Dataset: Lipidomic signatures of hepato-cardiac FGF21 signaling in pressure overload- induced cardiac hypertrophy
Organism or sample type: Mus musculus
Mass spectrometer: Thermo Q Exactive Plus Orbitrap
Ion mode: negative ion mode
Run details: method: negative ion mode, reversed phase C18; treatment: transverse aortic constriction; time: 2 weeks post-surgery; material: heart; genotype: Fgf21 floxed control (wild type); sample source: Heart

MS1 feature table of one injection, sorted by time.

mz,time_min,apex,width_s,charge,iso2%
199.850,14.49,3.1e5,15,-,-
902.687,14.49,1.1e5,10,-,-
820.614,14.51,1.4e5,3,-,-
827.627,14.53,1.5e5,4,-,-
212.997,14.53,9.5e4,4,-,-
758.608,14.54,2.1e5,6,1,-
852.650,14.54,1.8e5,5,1,-
326.188,14.54,7.5e4,16,-,-
637.590,14.56,3.3e5,6,1,-
301.956,14.56,3.0e5,6,-,-
159.978,14.56,2.6e5,10,-,-
192.928,14.56,2.2e5,14,-,-
784.624,14.56,2.1e5,7,1,-
293.176,14.56,1.9e5,8,-,-
256.906,14.56,1.9e5,8,-,-
609.558,14.56,1.6e5,7,-,-
174.828,14.56,1.3e5,4,-,-
287.904,14.56,1.1e5,11,-,-
198.904,14.56,1.1e5,14,-,-
343.853,14.56,1.1e5,8,-,-
216.846,14.56,1.1e5,8,-,-
189.861,14.56,1.0e5,9,-,-
213.910,14.56,9.8e4,8,-,-
177.948,14.56,9.5e4,4,-,-
194.853,14.56,8.8e4,8,-,-
749.588,14.56,8.1e4,4,-,-
222.840,14.56,8.0e4,8,-,-
157.900,14.56,8.0e4,17,-,-
582.531,14.56,7.3e4,4,-,-
244.917,14.56,7.3e4,7,-,-
321.018,14.56,6.3e4,36,-,-
161.912,14.59,3.2e5,5,-,-
153.867,14.59,3.1e5,6,-,-
168.835,14.59,3.1e5,5,-,-
216.880,14.59,3.1e5,7,-,-
341.858,14.59,3.0e5,5,-,-
220.887,14.59,2.8e5,6,-,-
340.941,14.59,2.7e5,6,-,-
172.829,14.59,2.6e5,5,-,-
171.884,14.59,2.5e5,8,-,-
202.856,14.59,2.5e5,19,-,-
342.856,14.59,2.4e5,5,-,-
217.900,14.59,2.3e5,5,-,-
219.875,14.59,2.2e5,8,-,-
197.851,14.59,2.2e5,6,-,-
1035.765,14.59,2.2e5,6,1,-
155.864,14.59,2.0e5,7,-,-
221.829,14.59,1.8e5,8,-,-
195.854,14.59,1.5e5,7,-,-
228.796,14.59,1.4e5,4,-,-
167.833,14.59,1.3e5,5,-,-
895.556,14.59,1.2e5,4,1,-
156.897,14.59,1.2e5,7,-,-
307.905,14.59,1.2e5,8,-,-
340.860,14.59,1.2e5,7,-,-
1054.787,14.59,1.2e5,4,1,-
244.953,14.59,1.1e5,7,-,-
283.782,14.59,1.1e5,15,-,-
210.916,14.59,1.1e5,5,-,-
209.822,14.59,1.1e5,7,-,-
185.910,14.59,1.1e5,6,-,-
260.899,14.59,9.0e4,8,-,-
200.887,14.59,9.0e4,4,-,-
194.923,14.59,8.2e4,12,-,-
172.831,14.59,8.0e4,5,-,-
174.826,14.59,7.5e4,4,-,-
218.875,14.59,7.5e4,7,-,-
199.864,14.59,6.9e4,10,-,-
226.909,14.59,6.6e4,21,-,-
691.568,14.59,6.6e4,6,-,-
848.676,14.59,6.4e4,8,-,-
220.832,14.60,1.3e5,9,-,-
173.881,14.60,7.3e4,9,-,-
314.866,14.62,8.4e4,18,-,-
820.615,14.63,1.1e5,3,-,-
212.997,14.65,7.6e4,2,-,-
413.006,14.65,6.3e4,38,-,-
795.480,14.67,1.1e5,6,2,-
207.138,14.67,9.0e4,15,-,-
878.666,14.67,8.9e4,3,-,-
212.997,14.68,6.9e4,10,-,-
763.605,14.69,1.8e5,3,1,-
887.724,14.73,2.8e5,6,1,-
890.687,14.73,2.7e5,7,1,-
916.703,14.75,3.3e5,7,1,16
682.637,14.75,1.9e5,4,1,-
1467.935,14.76,1.2e5,6,1,-
238.995,14.76,6.3e4,21,-,-
720.653,14.77,1.6e5,4,-,-
652.626,14.77,9.5e4,5,-,-
762.624,14.82,1.5e5,3,-,-
726.663,14.82,6.8e4,5,-,-
648.623,14.83,2.0e5,3,-,-
648.633,14.83,1.5e5,4,1,-
1028.770,14.83,1.3e5,3,1,-
678.641,14.83,1.1e5,4,-,-
1096.298,14.83,1.0e5,3,2,-
748.587,14.83,9.3e4,4,-,-
746.472,14.83,7.7e4,6,2,-
747.631,14.83,7.0e4,5,-,-
422.328,14.83,6.4e4,17,-,-
265.148,14.83,6.4e4,6,-,-
581.527,14.84,1.6e5,11,1,-
1012.772,14.84,1.2e5,12,1,-
985.749,14.84,1.1e5,6,1,-
805.625,14.84,6.5e4,9,-,-
609.558,14.85,1.3e5,10,1,-
683.640,14.86,8.9e4,3,-,-
473.283,14.88,1.4e5,10,-,-
742.640,14.88,9.5e4,3,1,-
720.653,14.90,2.4e5,3,1,-
220.887,14.91,2.6e5,9,-,-
817.652,14.91,8.5e4,3,1,-
1011.765,14.91,1.1e5,8,-,-
192.989,14.91,8.1e4,5,-,-
1037.781,14.92,6.8e4,7,1,-
234.820,14.94,8.8e4,10,-,-
1056.802,14.96,1.5e5,4,1,22
1393.919,14.96,1.0e5,7,1,46
1467.933,14.98,8.9e4,3,1,-
793.615,14.99,1.7e5,3,-,-
759.480,14.99,1.6e5,3,2,-
734.472,14.99,1.2e5,5,2,-
722.472,15.00,1.7e5,5,2,-
1259.348,15.06,6.6e4,3,-,-
232.962,15.08,3.0e5,5,-,-
831.459,15.08,2.4e5,5,1,-
879.459,15.08,1.9e5,6,1,-
842.665,15.08,7.0e4,4,-,-
1433.950,15.09,1.2e5,5,1,40
779.581,15.11,2.2e5,3,1,-
892.741,15.11,7.7e4,3,-,-
696.652,15.13,1.1e5,4,1,-
785.495,15.15,6.8e4,5,2,-
1457.949,15.15,6.4e4,7,1,69
918.757,15.16,1.0e5,3,1,-
200.858,15.17,2.6e5,7,-,-
220.887,15.17,2.2e5,4,-,-
222.884,15.17,1.3e5,5,-,-
258.901,15.17,7.3e4,8,-,-
159.977,15.17,6.8e4,8,-,-
1483.965,15.18,2.2e5,5,1,57
233.004,15.18,7.3e4,8,-,-
710.471,15.20,2.4e5,4,2,-
1469.946,15.21,3.2e5,8,-,-
1013.779,15.22,1.1e5,5,-,-
1476.422,15.23,1.4e5,6,2,-
1014.783,15.25,8.9e4,5,-,-
1119.709,15.25,8.6e4,2,-,-
1418.920,15.25,7.3e4,6,-,-
695.466,15.29,1.1e5,10,-,-
1155.829,15.29,7.9e4,2,2,-
1180.837,15.31,7.3e4,3,2,-
722.667,15.33,3.0e5,4,1,-
1409.950,15.34,1.5e5,5,1,34
1224.357,15.34,6.7e4,4,2,-
1235.855,15.35,7.0e4,3,2,-
218.988,15.38,7.4e4,7,-,-
222.884,15.39,2.3e5,9,-,-
1461.981,15.42,2.5e5,7,1,47
258.901,15.42,1.6e5,7,-,-
234.820,15.42,6.8e4,9,-,-
579.028,15.42,6.7e4,124,-,-
212.910,15.43,8.5e4,7,-,-
455.014,15.43,7.7e4,10,-,-
192.988,15.43,7.3e4,13,-,-
262.995,15.43,6.6e4,10,-,-
201.858,15.44,9.6e4,9,-,-
1485.980,15.44,9.1e4,5,1,60
437.023,15.44,7.1e4,8,-,-
283.001,15.44,6.9e4,14,-,-
218.988,15.46,8.9e4,5,-,-
226.994,15.46,7.8e4,11,-,-
473.283,15.47,1.4e5,11,-,-
481.333,15.47,7.8e4,12,-,-
1478.438,15.49,1.2e5,6,2,-
1455.966,15.50,3.0e5,4,1,49
711.479,15.50,1.5e5,8,2,-
1481.984,15.51,1.2e5,6,1,-
712.483,15.51,8.8e4,4,-,-
1199.855,15.51,7.4e4,4,2,-
1212.862,15.52,7.6e4,3,2,-
920.772,15.54,1.3e5,5,-,-
1479.440,15.55,1.3e5,5,-,-
232.962,15.56,1.9e5,6,-,-
832.462,15.56,8.7e4,8,-,-
749.495,15.59,2.8e5,6,1,-
946.788,15.59,2.0e5,3,1,23
846.756,15.59,9.0e4,2,-,-
833.475,15.60,1.6e5,7,1,-
218.988,15.61,7.7e4,5,-,-
339.009,15.62,6.6e4,18,-,-
749.997,15.63,2.5e5,6,2,-
1411.966,15.63,1.4e5,8,1,41
1201.365,15.63,8.8e4,4,1,-
1187.855,15.64,7.2e4,3,2,-
762.503,15.65,1.1e5,6,2,-
200.118,15.65,7.6e4,86,-,-
1198.880,15.66,2.0e5,7,1,31
1224.895,15.68,1.2e5,8,1,-
862.685,15.70,1.3e5,5,1,-
357.000,15.73,6.3e4,42,-,-
258.901,15.75,1.5e5,8,-,-
1433.987,15.75,1.2e5,6,1,44
201.858,15.75,1.0e5,6,-,-
1373.950,15.75,6.7e4,5,1,-
1407.971,15.76,1.8e5,5,1,46
547.022,15.76,6.3e4,3,-,-
1242.905,15.77,9.1e4,6,1,-
186.998,15.77,6.5e4,17,-,-
1400.968,15.78,2.8e5,10,1,18
1457.983,15.78,2.6e5,5,1,43
1399.965,15.81,3.1e5,10,-,-
712.487,15.81,1.3e5,5,2,-
1189.871,15.81,7.3e4,4,2,-
1480.455,15.82,7.2e4,6,1,-
1484.001,15.85,2.3e5,10,-,-
833.475,15.87,8.4e4,9,-,-
1485.005,15.88,2.1e5,9,1,-
1461.002,15.90,6.6e4,23,-,-
1164.863,15.92,1.1e5,3,2,-
1413.982,15.92,1.1e5,8,1,31
751.510,15.93,1.4e5,5,2,-
727.001,15.93,1.3e5,3,-,-
750.503,15.93,9.9e4,7,2,-
1177.869,15.93,8.3e4,5,2,-
737.496,15.93,8.0e4,7,2,-
1439.997,15.94,2.2e5,9,1,44
724.990,15.94,1.9e5,6,-,-
948.804,15.94,1.2e5,3,1,-
1101.831,15.94,1.0e5,8,-,-
723.480,15.97,9.5e4,7,2,-
724.487,15.98,1.9e5,7,-,-
732.504,15.98,1.7e5,5,2,-
1100.828,15.98,1.6e5,9,-,-
763.511,15.98,7.0e4,6,-,-
974.820,15.99,2.1e5,4,1,24
1189.871,15.99,1.3e5,4,2,-
723.498,15.99,8.6e4,70,-,-
194.905,15.99,7.4e4,6,-,-
1202.878,15.99,6.6e4,3,2,-
163.839,16.00,7.6e4,4,-,-
165.836,16.00,6.6e4,4,-,-
243.953,16.01,1.0e5,4,-,-
219.832,16.01,8.0e4,5,-,-
177.859,16.01,6.9e4,6,-,-
1226.911,16.02,2.0e5,7,1,37
153.867,16.02,8.8e4,8,-,-
243.899,16.02,6.4e4,7,-,-
1409.987,16.04,1.3e5,6,1,34
601.031,16.08,6.6e4,31,-,-
1436.002,16.09,1.5e5,9,1,42
1432.010,16.11,7.6e4,6,-,-
1486.017,16.14,2.0e5,7,1,48
714.500,16.14,6.9e4,18,-,-
178.858,16.18,6.9e4,3,-,-
988.836,16.19,1.1e5,3,1,-
265.148,16.19,8.3e4,28,-,-
311.164,16.22,8.7e4,21,-,-
340.204,16.22,7.5e4,16,-,-
297.153,16.23,2.0e5,26,-,-
178.858,16.23,1.2e5,5,-,-
1442.013,16.23,9.9e4,10,1,40
1415.997,16.23,6.6e4,9,1,-
739.511,16.25,2.9e5,6,2,-
1469.030,16.25,7.6e4,10,-,-
723.480,16.27,2.4e5,5,2,-
724.487,16.27,2.2e5,7,2,-
202.856,16.27,2.1e5,5,-,-
713.496,16.27,2.0e5,5,2,-
738.503,16.27,1.3e5,6,2,-
194.905,16.27,1.2e5,8,-,-
752.519,16.27,1.2e5,6,2,-
199.850,16.27,1.1e5,6,-,-
183.897,16.27,1.1e5,7,-,-
747.480,16.27,1.0e5,7,2,-
164.888,16.27,9.1e4,10,-,-
720.504,16.27,7.7e4,5,2,-
737.496,16.27,7.6e4,8,-,-
1166.876,16.27,7.5e4,5,2,-
751.511,16.27,7.1e4,5,-,-
182.861,16.27,7.1e4,14,-,-
175.865,16.27,6.9e4,5,-,-
172.829,16.29,3.0e5,7,-,-
191.858,16.29,2.7e5,8,-,-
162.841,16.29,2.2e5,7,-,-
164.838,16.29,2.0e5,7,-,-
341.858,16.29,1.6e5,8,-,-
172.831,16.29,1.3e5,8,-,-
174.828,16.29,1.3e5,6,-,-
340.860,16.29,1.1e5,8,-,-
275.166,16.29,9.1e4,7,-,-
179.859,16.29,8.9e4,13,-,-
164.837,16.29,8.6e4,7,-,-
162.913,16.29,8.0e4,7,-,-
166.834,16.29,7.6e4,7,-,-
174.826,16.29,7.2e4,11,-,-
173.868,16.29,7.2e4,5,-,-
267.010,16.29,6.3e4,8,-,-
159.978,16.30,1.4e5,138,-,-
160.973,16.30,1.3e5,137,-,-
199.850,16.30,1.2e5,9,-,-
180.859,16.31,1.9e5,15,-,-
701.496,16.32,1.7e5,4,2,-
178.858,16.32,1.2e5,17,-,-
976.836,16.33,2.5e5,4,1,-
224.881,16.33,1.3e5,8,-,-
174.860,16.34,1.2e5,12,-,-
177.859,16.34,1.2e5,34,-,-
1438.018,16.35,6.7e4,6,1,-
1002.851,16.37,1.1e5,5,1,-
1457.032,16.40,2.2e5,12,1,18
1433.021,16.40,6.6e4,6,-,-
1483.047,16.44,1.2e5,10,1,-
222.840,16.47,7.2e4,7,-,-
990.852,16.52,1.3e5,3,1,-
902.820,16.52,6.6e4,4,-,-
340.941,16.53,3.2e5,9,1,-
341.005,16.53,1.1e5,137,-,-
241.959,16.53,6.4e4,19,-,-
156.980,16.55,2.0e5,134,-,-
405.017,16.55,8.6e4,132,-,-
673.482,16.56,1.2e5,90,-,-
224.881,16.56,1.0e5,15,-,-
415.022,16.56,6.5e4,69,-,-
161.888,16.56,6.4e4,13,-,-
193.853,16.58,1.9e5,12,-,-
241.010,16.58,1.1e5,119,-,-
727.511,16.58,1.0e5,3,2,-
164.888,16.58,9.9e4,10,-,-
156.894,16.58,9.3e4,10,-,-
162.913,16.58,8.3e4,9,-,-
387.027,16.58,7.9e4,92,-,-
740.519,16.58,7.6e4,5,2,-
337.030,16.58,7.5e4,40,-,-
423.008,16.58,7.2e4,97,-,-
223.984,16.58,6.5e4,13,-,-
561.037,16.58,6.5e4,38,-,-
273.135,16.58,6.4e4,24,-,-
738.502,16.58,6.3e4,6,-,-
259.901,16.59,3.1e5,37,-,-
174.828,16.59,2.7e5,8,-,-
242.176,16.59,2.7e5,6,1,-
174.955,16.59,2.5e5,17,-,-
342.856,16.59,2.3e5,8,-,-
187.097,16.59,2.1e5,8,-,-
723.479,16.59,1.5e5,7,2,-
156.897,16.59,1.2e5,8,-,-
164.837,16.59,1.0e5,8,-,-
747.480,16.59,1.0e5,6,2,-
245.103,16.59,8.8e4,10,-,-
251.885,16.59,8.1e4,7,-,-
157.049,16.59,7.7e4,15,-,-
276.992,16.59,7.5e4,44,-,-
190.887,16.59,7.5e4,11,-,-
164.894,16.59,7.3e4,8,-,-
447.028,16.59,7.0e4,61,-,-
215.128,16.59,6.9e4,15,-,-
701.496,16.59,6.7e4,3,2,-
753.526,16.59,6.6e4,4,2,-
185.894,16.59,6.4e4,8,-,-
285.208,16.59,6.3e4,12,-,-
185.081,16.59,6.3e4,15,-,-
218.877,16.60,3.1e5,16,-,-
162.841,16.60,2.6e5,8,-,-
164.838,16.60,2.6e5,8,-,-
173.868,16.60,2.5e5,5,-,-
341.858,16.60,2.2e5,6,-,-
183.897,16.60,2.0e5,6,-,-
206.942,16.60,1.7e5,12,-,-
175.865,16.60,1.6e5,6,-,-
275.166,16.60,1.4e5,6,-,-
201.112,16.60,1.4e5,7,-,-
173.081,16.60,1.4e5,8,-,-
162.892,16.60,1.4e5,13,-,-
215.092,16.60,1.3e5,6,-,-
169.830,16.60,1.2e5,6,-,-
180.972,16.60,1.1e5,5,-,-
159.065,16.60,1.1e5,12,-,-
243.160,16.60,1.1e5,10,-,-
173.044,16.60,1.0e5,6,-,-
196.901,16.60,1.0e5,5,-,-
166.834,16.60,9.8e4,8,-,-
194.923,16.60,8.6e4,13,-,-
160.892,16.60,8.1e4,11,-,-
166.835,16.60,7.4e4,7,-,-
239.092,16.60,7.1e4,68,-,-
287.904,16.60,7.1e4,16,-,-
201.076,16.60,7.0e4,9,-,-
162.887,16.60,6.9e4,12,-,-
405.268,16.60,6.5e4,3,-,-
257.103,16.60,6.4e4,15,-,-
201.940,16.61,2.7e5,14,-,-
197.962,16.61,2.3e5,6,-,-
340.860,16.61,1.7e5,7,-,-
200.939,16.61,1.6e5,18,-,-
261.914,16.61,1.5e5,7,-,-
174.826,16.61,1.3e5,14,-,-
343.853,16.61,9.4e4,9,-,-
331.829,16.61,8.8e4,10,-,-
